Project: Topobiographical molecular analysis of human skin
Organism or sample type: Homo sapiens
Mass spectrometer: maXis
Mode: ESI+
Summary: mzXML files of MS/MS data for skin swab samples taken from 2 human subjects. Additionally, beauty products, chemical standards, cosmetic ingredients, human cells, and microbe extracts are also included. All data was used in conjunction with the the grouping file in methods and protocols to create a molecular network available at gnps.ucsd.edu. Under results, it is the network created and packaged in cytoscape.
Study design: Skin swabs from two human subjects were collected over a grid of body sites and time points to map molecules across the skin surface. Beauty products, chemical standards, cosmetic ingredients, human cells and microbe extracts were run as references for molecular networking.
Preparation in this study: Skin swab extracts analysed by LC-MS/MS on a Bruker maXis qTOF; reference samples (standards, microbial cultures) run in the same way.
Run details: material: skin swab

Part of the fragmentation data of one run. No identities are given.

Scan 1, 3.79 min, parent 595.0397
125.0618 [0.137] 133.0868 [1.000] 134.0885 [0.218] 177.1146 [0.264] 199.1267 [0.325]
221.1370 [0.416] 243.1460 [0.137] 280.8414 [0.137] 283.1819 [0.173] 353.7106 [0.157]
412.9334 [0.168] 453.2589 [0.142] 547.3502 [0.188] 569.3121 [0.213] 580.3493 [0.213]
587.6854 [0.289] 588.0088 [0.360] 589.3452 [0.345] 589.6733 [0.178] 591.6821 [0.391]
591.9796 [0.142] 593.3548 [0.498]

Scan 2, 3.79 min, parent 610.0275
133.0850 [0.325] 177.1125 [0.180] 221.1396 [0.230] 265.1706 [0.100] 309.1922 [0.178]
525.2877 [0.140] 597.0350 [0.132] 601.0391 [0.136] 601.3698 [0.104] 602.3620 [0.329]
602.6920 [0.254] 603.0295 [0.108] 603.3595 [0.136] 604.0168 [0.116] 604.3550 [0.200]
606.3691 [0.230] 606.7146 [0.272] 607.0444 [0.168] 607.6837 [0.166] 608.0373 [0.623]
608.3663 [0.651] 610.0297 [1.000]

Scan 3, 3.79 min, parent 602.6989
102.0636 [0.186] 133.0858 [0.802] 177.1111 [0.934] 221.1368 [0.603] 243.1507 [0.310]
265.1652 [0.244] 293.1443 [0.194] 309.1886 [0.256] 369.2224 [0.211] 459.2778 [0.198]
481.2641 [0.186] 503.3049 [0.248] 589.3635 [0.231] 589.6742 [0.194] 595.0353 [0.174]
595.3588 [0.326] 595.6987 [0.198] 596.6823 [0.236] 597.0130 [0.178] 600.7059 [0.471]
601.0428 [1.000] 602.6907 [0.756]

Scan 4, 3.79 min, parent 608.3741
133.0848 [1.000] 177.1109 [0.244] 221.1363 [0.374] 283.1788 [0.252] 287.1793 [0.272]
437.2339 [0.217] 481.2598 [0.248] 525.2886 [0.283] 537.2921 [0.217] 569.3079 [0.374]
581.3090 [0.201] 595.3665 [0.252] 600.7109 [0.256] 601.0485 [0.307] 601.7131 [0.205]
602.6839 [0.409] 604.0289 [0.382] 604.3583 [0.260] 604.6925 [0.276] 605.0355 [0.217]
606.3789 [0.303] 606.7152 [0.457]

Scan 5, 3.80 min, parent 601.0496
101.0598 [0.314] 102.0666 [0.174] 124.0805 [0.178] 133.0865 [1.000] 146.0938 [0.182]
155.0981 [0.167] 177.1120 [0.402] 199.1286 [0.193] 221.1391 [0.375] 239.1489 [0.159]
243.1511 [0.170] 265.1679 [0.390] 266.1721 [0.189] 287.1763 [0.216] 309.1927 [0.280]
353.2188 [0.277] 415.2530 [0.182] 441.2667 [0.151] 547.3296 [0.170] 574.6784 [0.242]
589.3578 [0.144] 595.0300 [0.144]

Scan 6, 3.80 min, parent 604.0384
101.0592 [0.083] 102.0666 [0.105] 133.0856 [0.350] 145.0839 [0.075] 177.1128 [0.268]
199.1247 [0.068] 219.1324 [0.068] 221.1395 [0.203] 236.1518 [0.086] 243.1487 [0.097]
265.1652 [0.188] 283.1710 [0.073] 287.1725 [0.073] 296.1920 [0.068] 309.1894 [0.201]
327.2015 [0.107] 377.9083 [0.076] 600.7087 [0.133] 601.0422 [0.105] 601.3777 [0.075]
602.3597 [0.151] 604.0311 [1.000]

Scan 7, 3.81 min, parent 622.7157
102.0661 [0.079] 133.0861 [0.385] 144.0767 [0.077] 177.1121 [0.084] 178.1162 [0.104]
221.1370 [0.143] 295.6927 [0.082] 437.2350 [0.081] 569.3113 [0.224] 613.3395 [0.097]
615.3794 [0.254] 615.7170 [0.156] 616.0468 [0.097] 616.3719 [0.079] 617.0332 [0.197]
617.3666 [0.192] 617.7223 [0.082] 618.6776 [0.075] 619.0169 [0.111] 619.3610 [0.165]
621.0576 [0.371] 622.7106 [1.000]

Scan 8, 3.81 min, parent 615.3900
102.0650 [0.257] 113.0604 [0.264] 133.0858 [1.000] 134.0909 [0.281] 144.0777 [0.485]
175.0944 [0.347] 177.1090 [0.425] 221.1400 [0.455] 243.1539 [0.359] 265.1682 [0.323]
420.2499 [0.180] 436.9226 [0.186] 459.2697 [0.186] 503.3162 [0.204] 525.2935 [0.186]
589.6796 [0.180] 609.7082 [0.210] 610.0383 [0.210] 611.3843 [0.204] 611.6923 [0.240]
612.0198 [0.401] 613.6915 [0.257]

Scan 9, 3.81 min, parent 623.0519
102.0648 [0.210] 124.0826 [0.210] 133.0859 [0.874] 144.0762 [0.148] 177.1117 [0.218]
221.1411 [0.229] 397.2357 [0.199] 416.2611 [0.140] 525.2909 [0.185] 569.3214 [0.162]
610.3672 [0.148] 613.3411 [0.210] 615.7205 [0.148] 616.0532 [0.188] 616.3743 [0.151]
617.0278 [0.218] 617.3701 [0.458] 619.3708 [0.314] 619.7016 [0.203] 620.0378 [0.173]
621.0533 [0.528] 621.3936 [1.000]

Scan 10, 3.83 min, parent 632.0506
102.0697 [0.204] 117.0869 [0.199] 133.0859 [0.704] 134.0914 [0.190] 177.1119 [0.356]
199.1296 [0.231] 221.1382 [0.162] 243.1516 [0.204] 265.1672 [0.231] 309.1883 [0.176]
441.2680 [0.176] 442.9402 [0.144] 500.3165 [0.144] 519.2861 [0.162] 527.3224 [0.144]
613.3266 [0.171] 615.7227 [0.185] 624.6997 [0.204] 624.7374 [0.199] 626.0315 [0.208]
630.0563 [1.000] 630.3950 [0.764]

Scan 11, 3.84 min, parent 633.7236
133.0855 [0.417] 177.1130 [0.211] 199.1257 [0.144] 221.1368 [0.302] 243.1515 [0.078]
265.1642 [0.094] 309.1881 [0.070] 310.1911 [0.065] 327.2031 [0.072] 591.3610 [0.082]
604.3653 [0.067] 618.7061 [0.080] 619.3713 [0.087] 626.3649 [0.083] 630.0628 [0.074]
630.3998 [0.128] 630.7231 [0.074] 631.0648 [0.082] 631.3693 [0.069] 631.7128 [0.174]
632.0488 [0.074] 633.7169 [1.000]

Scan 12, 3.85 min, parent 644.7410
133.0848 [0.215] 175.0985 [0.097] 177.1138 [0.240] 177.1460 [0.093] 219.1212 [0.097]
221.1385 [0.143] 492.5163 [0.104] 499.3079 [0.100] 508.2953 [0.100] 522.9672 [0.097]
544.2250 [0.104] 554.3361 [0.104] 572.8039 [0.122] 586.0120 [0.100] 587.8471 [0.097]
591.3572 [0.118] 619.0463 [0.151] 640.7009 [0.204] 641.3687 [0.186] 641.7089 [0.219]
642.7040 [0.100] 644.7329 [1.000]

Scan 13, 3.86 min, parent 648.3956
133.0861 [0.393] 145.0824 [0.064] 177.1122 [0.125] 199.1199 [0.075] 221.1370 [0.202]
243.1517 [0.112] 265.1625 [0.127] 287.6899 [0.053] 298.1699 [0.080] 309.1883 [0.067]
337.1075 [0.067] 503.3140 [0.069] 591.3707 [0.089] 640.7020 [0.070] 642.0385 [0.055]
644.7365 [0.084] 645.0700 [0.060] 645.3956 [0.094] 645.8705 [0.060] 646.3775 [0.232]
646.7243 [0.144] 648.3876 [1.000]

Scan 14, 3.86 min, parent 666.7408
102.0677 [0.303] 133.0851 [0.503] 177.1116 [0.179] 221.1334 [0.123] 442.9069 [0.138]
569.3215 [0.220] 574.8469 [0.164] 613.3492 [0.133] 640.3699 [0.149] 648.2778 [0.128]
657.3727 [0.236] 658.3752 [0.144] 659.3987 [0.256] 661.0590 [0.128] 661.2708 [0.128]
661.3873 [0.333] 662.7219 [0.215] 663.0497 [0.205] 664.3956 [0.138] 665.0862 [0.610]
666.7311 [1.000]

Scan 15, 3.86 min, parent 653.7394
101.0606 [0.355] 117.0913 [0.539] 133.0872 [0.947] 155.0978 [0.355] 177.1126 [0.881]
178.1146 [0.553] 261.1298 [0.342] 354.2086 [0.329] 378.2280 [0.329] 437.2456 [0.447]
566.0149 [0.382] 577.3474 [0.368] 645.0876 [0.382] 646.4019 [0.579] 647.0504 [0.382]
648.3964 [0.447] 649.0880 [0.329] 649.4021 [0.395] 650.4165 [0.460] 651.3517 [0.329]
651.4222 [0.539] 652.0553 [1.000]

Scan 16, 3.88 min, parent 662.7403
101.0603 [0.230] 124.0794 [0.201] 133.0859 [1.000] 146.0959 [0.209] 175.0966 [0.273]
177.1121 [0.583] 258.1473 [0.216] 268.2196 [0.201] 315.1584 [0.209] 327.1938 [0.230]
353.2157 [0.288] 437.2431 [0.230] 554.6684 [0.288] 633.7067 [0.223] 648.0603 [0.223]
648.4045 [0.367] 659.3997 [0.345] 659.7421 [0.762] 660.0818 [0.532] 660.4049 [0.316]
660.7062 [0.360] 661.0580 [0.892]

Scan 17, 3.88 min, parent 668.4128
133.0848 [1.000] 134.0835 [0.419] 145.0884 [0.323] 155.0978 [0.301] 177.1150 [0.462]
199.1241 [0.290] 322.2141 [0.290] 353.2161 [0.290] 439.8453 [0.269] 527.3227 [0.279]
559.7698 [0.301] 598.3635 [0.290] 625.3408 [0.365] 655.1144 [0.323] 657.3705 [0.301]
662.0584 [0.279] 663.0647 [0.408] 664.0499 [0.333] 665.1006 [0.290] 665.4144 [0.441]
666.2034 [0.312] 666.7433 [0.806]

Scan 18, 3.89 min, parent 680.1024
102.0673 [0.110] 125.0842 [0.092] 133.0863 [0.371] 134.0882 [0.096] 144.0759 [0.099]
177.1115 [0.173] 197.9895 [0.092] 327.2032 [0.143] 337.1071 [0.118] 647.3755 [0.099]
668.4118 [0.096] 669.0544 [0.092] 670.8607 [0.096] 675.7321 [0.103] 676.0703 [0.246]
676.4042 [0.103] 677.4038 [0.246] 677.7440 [1.000] 678.0750 [0.173] 678.1142 [0.202]
678.3947 [0.129] 680.1102 [0.173]

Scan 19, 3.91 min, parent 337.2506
107.0523 [0.013] 126.0546 [0.025] 136.0755 [0.014] 155.1450 [0.019] 156.1446 [0.015]
212.2005 [0.140] 213.2027 [0.035] 234.1310 [0.012] 234.1834 [0.055] 242.1228 [0.012]
258.1571 [0.015] 279.2398 [0.094] 280.2419 [0.023] 280.2893 [0.014] 287.1745 [0.017]
293.2585 [0.014] 328.2451 [0.014] 334.2494 [0.016] 334.7379 [0.092] 335.2356 [0.014]
335.7436 [0.015] 337.2465 [1.000]

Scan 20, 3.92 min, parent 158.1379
100.0711 [0.053] 102.0538 [0.051] 114.0904 [0.192] 116.9763 [0.053] 122.0885 [0.122]
123.0977 [0.064] 128.1073 [0.253] 129.1002 [0.082] 135.9456 [0.061] 136.1031 [0.074]
138.9618 [0.051] 142.1232 [0.122] 154.1229 [0.074] 156.1385 [0.096] 158.1362 [1.000]

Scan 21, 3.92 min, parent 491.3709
209.0473 [0.078] 212.2009 [0.812] 213.2045 [0.109] 228.1313 [0.078] 313.1818 [0.085]
315.2697 [0.113] 325.2206 [0.078] 326.7699 [0.109] 327.2306 [0.075] 334.2357 [0.102]
334.7516 [0.068] 335.2374 [0.078] 337.2485 [0.130] 353.2113 [0.433] 354.2166 [0.099]
371.2226 [0.522] 372.2299 [0.113] 374.2294 [0.082] 389.2291 [0.119] 474.2904 [0.072]
484.3661 [0.078] 491.3661 [1.000]

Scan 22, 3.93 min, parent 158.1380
97.9661 [0.032] 101.0780 [0.032] 108.0936 [0.031] 109.0797 [0.040] 114.0903 [0.123]
122.0888 [0.082] 128.1073 [0.276] 129.1067 [0.034] 136.1035 [0.037] 140.1036 [0.044]
141.9565 [0.042] 142.1214 [0.198] 143.0149 [0.032] 144.1107 [0.042] 154.1218 [0.032]
155.1199 [0.027] 156.1362 [0.055] 158.1358 [1.000]

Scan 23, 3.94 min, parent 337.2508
126.0532 [0.037] 136.0801 [0.015] 155.1501 [0.016] 177.1117 [0.023] 202.1064 [0.014]
207.1601 [0.020] 212.2004 [0.192] 213.2019 [0.010] 214.2098 [0.014] 234.1836 [0.055]
278.1829 [0.018] 279.2409 [0.146] 280.2467 [0.030] 313.2099 [0.028] 334.2256 [0.017]
334.7384 [0.048] 335.2473 [0.048] 335.3316 [0.017] 337.2466 [1.000]

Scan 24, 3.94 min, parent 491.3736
208.8748 [0.084] 212.1993 [0.555] 213.2018 [0.087] 315.2643 [0.068] 326.1699 [0.076]
327.2306 [0.087] 337.2506 [0.141] 353.2119 [0.319] 354.2089 [0.076] 371.2229 [0.346]
372.2286 [0.137] 377.2436 [0.072] 385.2318 [0.076] 389.2553 [0.084] 442.2840 [0.080]
446.6767 [0.072] 451.3361 [0.076] 456.2721 [0.209] 477.2861 [0.103] 484.3615 [0.087]
489.0415 [0.099] 491.3677 [1.000]

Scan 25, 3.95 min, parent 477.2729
102.0678 [0.030] 103.0705 [0.027] 124.0792 [0.031] 133.0868 [0.119] 145.0813 [0.030]
146.0951 [0.064] 154.0942 [0.035] 159.8681 [0.029] 168.1087 [0.053] 177.1105 [0.092]
199.1354 [0.026] 212.2046 [0.031] 221.1361 [0.038] 243.1601 [0.032] 267.1170 [0.035]
304.1838 [0.026] 326.2488 [0.037] 416.2131 [0.029] 420.7397 [0.038] 470.7067 [0.026]
472.1312 [0.026] 477.2680 [1.000]

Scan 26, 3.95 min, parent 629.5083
102.0668 [0.063] 133.0859 [0.180] 155.1385 [0.078] 156.0997 [0.057] 157.0850 [0.061]
168.1048 [0.087] 177.1124 [0.148] 188.0996 [0.063] 212.1999 [0.978] 213.2087 [0.094]
221.1408 [0.176] 243.1549 [0.057] 259.1642 [0.052] 265.1641 [0.072] 279.2375 [0.054]
285.1933 [0.057] 315.2627 [1.000] 316.2715 [0.161] 345.8879 [0.057] 369.7696 [0.065]
415.9130 [0.065] 608.3749 [0.054]

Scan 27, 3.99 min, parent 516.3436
102.0667 [0.097] 133.0854 [0.435] 143.1072 [0.957] 144.0748 [0.162] 144.1130 [0.162]
145.0818 [0.112] 155.0978 [0.169] 164.1064 [0.101] 177.1123 [0.270] 183.1122 [0.104]
189.1116 [0.209] 190.1182 [0.133] 199.1226 [0.166] 232.1312 [0.176] 239.1434 [0.101]
251.1498 [0.101] 276.1515 [0.187] 293.1942 [0.126] 298.1700 [0.097] 499.3115 [1.000]
500.3176 [0.367] 516.3399 [0.191]

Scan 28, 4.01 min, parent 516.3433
102.0668 [0.138] 124.0802 [0.188] 133.0861 [0.638] 143.1061 [1.000] 144.1109 [0.113]
145.0862 [0.180] 146.0946 [0.149] 155.0987 [0.232] 175.0932 [0.097] 177.1123 [0.467]
188.1006 [0.144] 189.1094 [0.152] 199.1235 [0.166] 221.1369 [0.271] 223.1557 [0.105]
232.1321 [0.088] 239.1479 [0.091] 243.1499 [0.257] 499.3092 [0.787] 500.3149 [0.193]
501.3273 [0.113] 516.3417 [0.240]

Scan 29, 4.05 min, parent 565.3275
117.0890 [0.295] 133.0864 [0.833] 143.1098 [0.320] 147.0996 [0.308] 155.0952 [0.602]
177.1118 [1.000] 188.1011 [0.538] 190.1188 [0.320] 198.1125 [0.372] 221.1110 [0.308]
232.1332 [0.333] 243.1381 [0.308] 299.1936 [0.308] 323.8433 [0.372] 347.9649 [0.359]
433.9150 [0.372] 503.3048 [0.333] 504.9788 [0.359] 525.8213 [0.320] 548.0344 [0.333]
554.5884 [0.333] 561.5488 [0.384]

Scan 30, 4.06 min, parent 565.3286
102.0685 [0.297] 111.0737 [0.308] 133.0855 [1.000] 144.0779 [0.495] 147.1003 [0.297]
155.0981 [0.517] 166.0920 [0.539] 168.1054 [0.330] 177.1128 [0.780] 178.1157 [0.297]
188.1012 [0.495] 199.1278 [0.472] 221.1416 [0.451] 232.1335 [0.813] 243.1494 [0.352]
254.1423 [0.528] 265.1373 [0.330] 265.1562 [0.451] 267.1525 [0.319] 358.9312 [0.297]
435.2331 [0.297] 557.3544 [0.297]

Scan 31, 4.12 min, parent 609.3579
133.0860 [1.000] 155.0952 [0.761] 164.1088 [0.448] 166.0886 [0.418] 177.1134 [0.612]
188.1044 [0.552] 190.1161 [0.358] 207.7870 [0.403] 210.1062 [0.358] 218.9524 [0.358]
219.1163 [0.448] 221.1446 [0.508] 229.8218 [0.448] 232.1332 [0.538] 265.1643 [0.881]
266.1688 [0.403] 276.1561 [0.731] 284.1533 [0.358] 321.9286 [0.358] 327.2044 [0.373]
553.6385 [0.418] 605.3379 [0.403]

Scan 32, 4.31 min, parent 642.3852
102.0667 [0.198] 124.0796 [0.417] 131.0693 [0.154] 133.0867 [1.000] 134.0926 [0.162]
146.0903 [0.198] 155.0984 [0.190] 159.1096 [0.121] 166.0877 [0.287] 177.1120 [0.587]
190.1180 [0.146] 199.1246 [0.453] 210.1159 [0.352] 219.1270 [0.142] 221.1402 [0.336]
239.1493 [0.162] 243.1542 [0.202] 264.8372 [0.117] 270.8436 [0.121] 295.6915 [0.138]
352.4108 [0.125] 629.7330 [0.130]

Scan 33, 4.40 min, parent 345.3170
119.0853 [0.069] 163.0789 [0.135] 240.2316 [1.000] 241.2349 [0.231] 242.2461 [0.050]
250.9406 [0.073] 282.8944 [0.069] 303.0818 [0.079] 304.2043 [0.082] 323.9148 [0.066]

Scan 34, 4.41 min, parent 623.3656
102.0667 [0.440] 117.0881 [0.107] 124.0809 [0.380] 131.0685 [0.130] 133.0856 [1.000]
134.0900 [0.107] 146.0928 [0.455] 155.0988 [0.252] 164.1047 [0.117] 166.0895 [0.193]
168.1056 [0.157] 177.1120 [0.805] 190.1152 [0.218] 199.1239 [0.317] 203.1305 [0.100]
210.1126 [0.363] 212.1328 [0.105] 221.1381 [0.545] 232.1332 [0.120] 265.1639 [0.182]
397.2354 [0.110] 623.3564 [0.353]

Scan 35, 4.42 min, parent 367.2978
110.0702 [0.087] 243.0916 [0.087] 260.9015 [0.080] 278.9623 [0.099] 289.2430 [0.072]
323.0566 [0.072] 363.2076 [0.076] 365.1344 [0.468] 367.2937 [1.000]

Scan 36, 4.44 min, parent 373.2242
119.1611 [0.867] 194.8518 [0.700] 232.9334 [0.634] 236.0997 [0.900] 300.0503 [1.000]
315.1439 [0.700] 348.9853 [0.733] 350.1674 [0.700] 371.2073 [0.567]

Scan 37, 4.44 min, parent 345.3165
163.0783 [0.434] 219.9771 [0.250] 239.1491 [0.329] 240.2301 [1.000] 241.2407 [0.592]
242.2397 [0.329] 286.9582 [0.276] 306.3508 [0.276]

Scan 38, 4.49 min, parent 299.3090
125.0953 [0.081] 145.1219 [0.070] 171.1433 [0.118] 190.9861 [0.074] 204.0839 [0.088]
240.2322 [1.000] 241.2343 [0.213] 242.2401 [0.088] 248.9543 [0.070] 257.2496 [0.224]
257.9077 [0.074] 258.2458 [0.051] 275.2593 [0.059] 280.1992 [0.077]

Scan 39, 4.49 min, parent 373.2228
110.9522 [0.065] 128.0612 [0.075] 158.9794 [0.068] 267.8908 [0.068] 305.9477 [0.065]
308.8723 [0.092] 309.1100 [0.075] 339.9493 [0.082] 350.9049 [0.065] 371.2047 [0.113]
373.2188 [1.000]

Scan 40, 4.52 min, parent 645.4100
102.0676 [0.271] 124.0796 [0.343] 131.0695 [0.093] 133.0861 [1.000] 144.0744 [0.152]
146.0937 [0.146] 155.0991 [0.248] 161.1161 [0.091] 166.0882 [0.136] 168.1050 [0.159]
171.1361 [0.125] 177.1119 [0.732] 190.1196 [0.182] 199.1276 [0.209] 210.1144 [0.177]
212.1300 [0.100] 221.1387 [0.332] 243.1517 [0.150] 254.1428 [0.105] 263.1536 [0.089]
265.1651 [0.177] 295.6855 [0.086]

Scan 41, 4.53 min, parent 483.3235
145.0870 [0.073] 170.1978 [0.066] 171.1381 [1.000] 172.1421 [0.100] 199.0960 [0.080]
219.0112 [0.076] 223.0309 [0.066] 233.1339 [0.073] 240.2307 [0.114] 252.1546 [0.069]
277.9969 [0.066] 283.1487 [0.073] 289.2194 [0.083] 307.1102 [0.066] 331.1795 [0.080]
376.9722 [0.073] 381.1915 [0.080] 402.2811 [0.066] 416.7645 [0.080] 432.6819 [0.080]
436.2374 [0.073] 481.7436 [0.073]

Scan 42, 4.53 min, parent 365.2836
126.0544 [0.300] 240.2291 [0.517] 241.2410 [0.139] 262.2149 [0.828] 263.2108 [0.228]
264.2294 [0.111] 279.2514 [0.117] 281.2116 [0.205] 282.1760 [0.117] 307.2708 [1.000]
308.2726 [0.150] 309.2672 [0.150] 311.1545 [0.161] 312.1864 [0.106] 321.2901 [0.089]
325.6634 [0.122] 348.2952 [0.128] 362.7703 [0.400] 363.2701 [0.094] 363.7686 [0.156]

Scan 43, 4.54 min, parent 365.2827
108.0440 [0.014] 109.1025 [0.012] 126.0521 [0.062] 171.1356 [0.016] 183.1768 [0.032]
192.1388 [0.014] 240.2316 [0.176] 241.2355 [0.069] 242.2387 [0.024] 243.2376 [0.013]
255.1566 [0.012] 262.2113 [0.031] 264.2135 [0.013] 276.1605 [0.012] 297.1909 [0.014]
307.2711 [0.107] 316.2325 [0.012] 362.2728 [0.029] 362.6778 [0.012] 362.7703 [0.120]
363.2770 [0.029] 365.2785 [1.000]

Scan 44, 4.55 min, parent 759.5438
101.0660 [0.051] 118.1025 [0.047] 126.0505 [0.113] 131.0713 [0.044] 155.0944 [0.064]
177.1126 [0.103] 199.1229 [0.046] 221.1402 [0.076] 240.2323 [0.177] 241.2344 [0.056]
243.1513 [0.079] 262.2116 [0.216] 265.1613 [0.066] 285.8484 [0.047] 302.9991 [0.042]
307.2720 [0.211] 308.2715 [0.071] 365.2775 [1.000] 366.2829 [0.164] 417.2501 [0.089]
611.3405 [0.067] 756.4557 [0.128]

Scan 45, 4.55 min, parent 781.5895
112.1176 [0.031] 124.0768 [0.071] 133.0851 [0.052] 146.0912 [0.035] 155.1003 [0.031]
177.1168 [0.062] 183.1747 [0.081] 221.1413 [0.058] 234.1430 [0.040] 235.8284 [0.042]
240.2322 [1.000] 241.2356 [0.173] 250.8307 [0.033] 283.2661 [0.033] 311.2250 [0.033]
318.8648 [0.028] 342.1966 [0.040] 343.2946 [0.878] 344.2961 [0.150] 345.3021 [0.040]
398.2482 [0.035] 738.5067 [0.031]

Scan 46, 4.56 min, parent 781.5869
124.0788 [0.029] 133.0861 [0.021] 135.1051 [0.033] 146.0933 [0.035] 152.0965 [0.032]
177.1101 [0.059] 199.1275 [0.061] 231.1254 [0.026] 240.2315 [1.000] 241.2349 [0.246]
299.3022 [0.022] 317.2049 [0.035] 343.2953 [0.709] 343.3611 [0.021] 344.2992 [0.176]
345.3018 [0.047] 346.3189 [0.024]

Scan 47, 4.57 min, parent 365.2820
126.0530 [0.285] 127.0529 [0.095] 183.1734 [0.131] 240.2333 [1.000] 241.2323 [0.199]
242.2348 [0.095] 262.2111 [0.434] 263.2224 [0.158] 280.1955 [0.086] 292.2056 [0.086]
307.2706 [0.602] 308.2737 [0.136] 320.2503 [0.086] 321.2806 [0.091] 337.2271 [0.104]
338.2525 [0.091] 355.7739 [0.100] 361.7690 [0.136] 362.2679 [0.321] 362.7702 [0.394]
363.2742 [0.213] 363.7646 [0.127]

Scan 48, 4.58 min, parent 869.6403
124.0789 [0.029] 133.0883 [0.027] 165.1644 [0.024] 183.1747 [0.031] 221.1361 [0.048]
239.7794 [0.024] 240.2317 [1.000] 241.2360 [0.149] 242.2362 [0.041] 343.1964 [0.023]
343.2953 [0.909] 344.2358 [0.030] 344.2971 [0.166] 345.2998 [0.032] 381.2292 [0.024]
399.2432 [0.046] 696.5620 [0.040] 697.0818 [0.078] 697.5736 [0.024] 698.0604 [0.036]
704.5582 [0.037] 705.0469 [0.022]

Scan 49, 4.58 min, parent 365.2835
124.1250 [0.056] 126.0511 [0.091] 164.1032 [0.065] 180.0707 [0.068] 183.1776 [0.071]
240.2310 [1.000] 241.2350 [0.285] 249.1009 [0.056] 256.1666 [0.059] 262.2146 [0.115]
263.2129 [0.062] 264.2158 [0.056] 278.1737 [0.038] 295.1692 [0.056] 307.2705 [0.465]
308.2785 [0.112] 348.2348 [0.062] 355.2720 [0.109] 362.2733 [0.118] 362.7711 [0.247]
363.2673 [0.179]

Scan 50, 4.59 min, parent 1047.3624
133.0859 [0.021] 240.2316 [0.055] 299.3002 [0.060] 300.3073 [0.036] 343.2924 [0.101]
365.2775 [1.000] 366.2798 [0.187] 367.2807 [0.023] 533.4102 [0.184] 533.9122 [0.182]
534.4122 [0.028] 704.5585 [0.087] 705.0504 [0.060] 705.5518 [0.025] 706.0549 [0.028]
707.5632 [0.584] 708.5668 [0.240] 709.5696 [0.031] 723.5418 [0.030] 875.6920 [0.024]

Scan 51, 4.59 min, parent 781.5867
95.0886 [0.051] 109.0648 [0.049] 133.0848 [0.074] 155.0973 [0.080] 177.1109 [0.148]
183.1761 [0.115] 190.1100 [0.051] 199.1010 [0.051] 199.1291 [0.131] 222.1477 [0.055]
240.2320 [1.000] 240.3030 [0.051] 241.2334 [0.195] 243.1541 [0.051] 245.1536 [0.051]
331.2148 [0.051] 343.2948 [0.881] 344.3017 [0.203] 345.3026 [0.080] 365.2769 [0.107]
508.3203 [0.061] 541.3790 [0.055]

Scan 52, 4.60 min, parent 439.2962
101.0590 [0.026] 127.1102 [0.045] 133.0848 [0.095] 145.0858 [0.088] 151.0944 [0.024]
155.1866 [0.025] 157.1593 [0.032] 171.1378 [1.000] 172.1403 [0.187] 173.1424 [0.034]
177.1108 [0.026] 215.1635 [0.051] 233.1751 [0.029] 289.2028 [0.181] 291.2037 [0.034]
303.2130 [0.025] 313.1827 [0.041] 333.2249 [0.045] 334.2285 [0.036] 362.2708 [0.045]
377.2467 [0.048] 378.1693 [0.026]

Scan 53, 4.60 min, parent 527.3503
102.0675 [0.047] 119.0417 [0.053] 127.1149 [0.109] 133.0845 [0.134] 145.0850 [0.054]
171.1373 [1.000] 172.1414 [0.129] 177.1099 [0.098] 189.1111 [0.064] 215.1631 [0.042]
221.1355 [0.053] 233.1700 [0.040] 240.2397 [0.064] 245.1689 [0.040] 289.1986 [0.071]
333.2278 [0.049] 365.2775 [0.045] 377.2456 [0.042] 421.2930 [0.044] 461.2701 [0.096]
485.3496 [0.042] 497.5891 [0.049]

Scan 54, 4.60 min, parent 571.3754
102.0675 [0.053] 109.1023 [0.065] 124.0787 [0.053] 130.0825 [0.060] 133.0853 [0.131]
171.1380 [1.000] 172.1420 [0.145] 177.1151 [0.094] 208.1250 [0.058] 221.1384 [0.055]
233.1457 [0.053] 295.1798 [0.058] 317.1870 [0.058] 365.2812 [0.069] 413.2322 [0.053]
422.3102 [0.065] 447.2724 [0.060] 506.3015 [0.060] 519.9968 [0.053] 527.3450 [0.053]
535.3644 [0.065] 542.9537 [0.053]

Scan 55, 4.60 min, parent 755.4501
102.0681 [0.143] 117.0913 [0.181] 124.0798 [0.283] 133.0856 [1.000] 134.0901 [0.136]
144.0750 [0.145] 146.0934 [0.315] 155.0983 [0.298] 168.1052 [0.230] 175.0944 [0.238]
177.1118 [0.615] 188.1026 [0.153] 190.1237 [0.166] 199.1226 [0.247] 212.1339 [0.185]
221.1396 [0.624] 232.1259 [0.168] 243.1507 [0.302] 265.1638 [0.249] 276.1509 [0.166]
309.1871 [0.123] 755.4413 [0.440]

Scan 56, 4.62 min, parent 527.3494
101.0578 [0.022] 107.0706 [0.032] 133.0879 [0.066] 145.0843 [0.050] 171.1378 [1.000]
172.1403 [0.176] 173.1422 [0.027] 177.1129 [0.049] 178.1235 [0.026] 189.1109 [0.057]
289.2031 [0.025] 333.2244 [0.021] 365.2796 [0.023] 377.2500 [0.025] 422.2830 [0.021]
461.2851 [0.027] 481.5469 [0.021]

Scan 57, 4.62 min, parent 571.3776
124.0788 [0.079] 133.0872 [0.076] 146.0923 [0.089] 166.0936 [0.073] 171.1370 [1.000]
172.1406 [0.209] 177.1098 [0.273] 178.1155 [0.076] 183.1119 [0.073] 189.0429 [0.076]
189.1140 [0.076] 199.1267 [0.127] 221.1387 [0.213] 233.1379 [0.133] 298.1765 [0.073]
303.2248 [0.136] 333.2291 [0.098] 365.2692 [0.076] 377.2450 [0.086] 396.1634 [0.073]
401.2328 [0.127] 421.2752 [0.108]

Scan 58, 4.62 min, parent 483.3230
117.0933 [0.034] 133.0861 [0.106] 145.0857 [0.095] 171.1376 [1.000] 172.1426 [0.107]
177.1107 [0.029] 195.1195 [0.028] 207.1198 [0.056] 233.1671 [0.036] 242.2460 [0.030]
262.1489 [0.026] 271.1934 [0.032] 289.2008 [0.105] 333.2271 [0.083] 357.1910 [0.032]
365.2765 [0.036] 366.2792 [0.038] 439.2279 [0.026] 439.2928 [0.030] 449.2553 [0.026]
460.8161 [0.026] 483.3166 [0.173]

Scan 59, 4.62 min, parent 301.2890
95.0849 [0.071] 240.2324 [1.000] 241.2355 [0.198] 257.2406 [0.038] 283.0983 [0.036]
299.2760 [0.050] 299.3098 [0.032]

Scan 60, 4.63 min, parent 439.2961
102.0576 [0.030] 109.1024 [0.060] 127.1179 [0.034] 128.1173 [0.029] 133.0856 [0.133]
145.0851 [0.150] 147.0899 [0.032] 163.1033 [0.032] 171.1378 [1.000] 172.1404 [0.166]
189.1168 [0.034] 251.1452 [0.044] 269.1545 [0.029] 271.1832 [0.044] 289.2024 [0.151]
290.2087 [0.047] 333.2266 [0.214] 334.2250 [0.036] 338.3001 [0.038] 343.3223 [0.033]
390.2106 [0.030] 397.2032 [0.030]
